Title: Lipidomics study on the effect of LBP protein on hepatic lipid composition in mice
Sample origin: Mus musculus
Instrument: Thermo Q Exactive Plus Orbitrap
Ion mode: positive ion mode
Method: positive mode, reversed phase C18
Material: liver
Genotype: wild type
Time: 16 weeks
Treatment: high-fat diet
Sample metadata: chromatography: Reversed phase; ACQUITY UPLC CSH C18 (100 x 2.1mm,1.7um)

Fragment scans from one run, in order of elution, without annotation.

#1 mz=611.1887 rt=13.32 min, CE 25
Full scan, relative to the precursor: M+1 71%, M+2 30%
102.1286:100 356.0715:82 355.0709:58 239.0962:22 300.0627:20 299.0620:18 240.0970:18 285.0121:17 103.1320:17 91.0584:15 167.0561:12 286.0110:11 251.2571:9 509.5509:9 419.9944:8 250.2538:8 374.0815:7 373.0833:7 416.0392:6 221.0854:5 415.0363:5 575.5078:4

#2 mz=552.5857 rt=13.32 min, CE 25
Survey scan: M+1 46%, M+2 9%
508.5472:100 95.0866:3 229.2277:2 496.2755:2

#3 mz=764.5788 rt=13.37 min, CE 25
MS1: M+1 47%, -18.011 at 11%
102.1285:100 623.5015:5 764.5772:3 288.6968:3 94.0435:2 102.9867:2

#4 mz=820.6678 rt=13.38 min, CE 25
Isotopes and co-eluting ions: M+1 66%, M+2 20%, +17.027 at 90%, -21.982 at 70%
820.6663:100 184.0745:1 205.1566:1 229.7478:1 110.9202:1

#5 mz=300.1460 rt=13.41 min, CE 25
300.1458:100 89.0605:3 133.0863:2 97.1025:2 177.1136:2 75.0340:2 95.0860:1 224.8974:1 124.0914:1 168.0334:1 156.9880:1

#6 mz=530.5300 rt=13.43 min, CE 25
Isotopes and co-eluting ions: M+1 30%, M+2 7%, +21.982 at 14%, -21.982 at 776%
530.5292:100 229.4957:6 495.4025:5 257.1405:5 98.2575:5 301.5386:4 165.2726:4 107.4535:4 150.4442:3 131.4945:3 109.4251:3 198.3817:3

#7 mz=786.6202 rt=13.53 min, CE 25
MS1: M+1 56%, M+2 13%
184.0743:100 786.6284:46 765.4528:5 637.1414:5 180.1184:5

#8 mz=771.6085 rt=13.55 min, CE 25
771.6142:100 229.9044:12 645.5467:12 515.3745:9 76.0395:7

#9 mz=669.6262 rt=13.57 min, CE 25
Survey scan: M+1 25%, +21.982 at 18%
634.5757:100 341.2977:79 340.2925:67 369.3297:58 368.3291:40 78.0824:38 292.3430:34

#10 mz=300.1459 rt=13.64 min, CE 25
300.1457:100 133.0860:2 89.0605:2 75.0348:2 83.0866:1 95.0862:1 111.1166:1 75.0389:1

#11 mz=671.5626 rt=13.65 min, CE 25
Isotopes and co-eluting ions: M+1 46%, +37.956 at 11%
671.5571:100 226.7816:4 338.2160:1 325.1819:1 141.8411:1

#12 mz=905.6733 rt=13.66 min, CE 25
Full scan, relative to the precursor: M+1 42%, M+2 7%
778.6121:100 654.6186:94 837.6855:85 86.0975:9 146.9817:7 515.3932:5 228.1331:5 623.5089:4 504.6547:4 144.8787:4 123.8612:4 80.8957:4
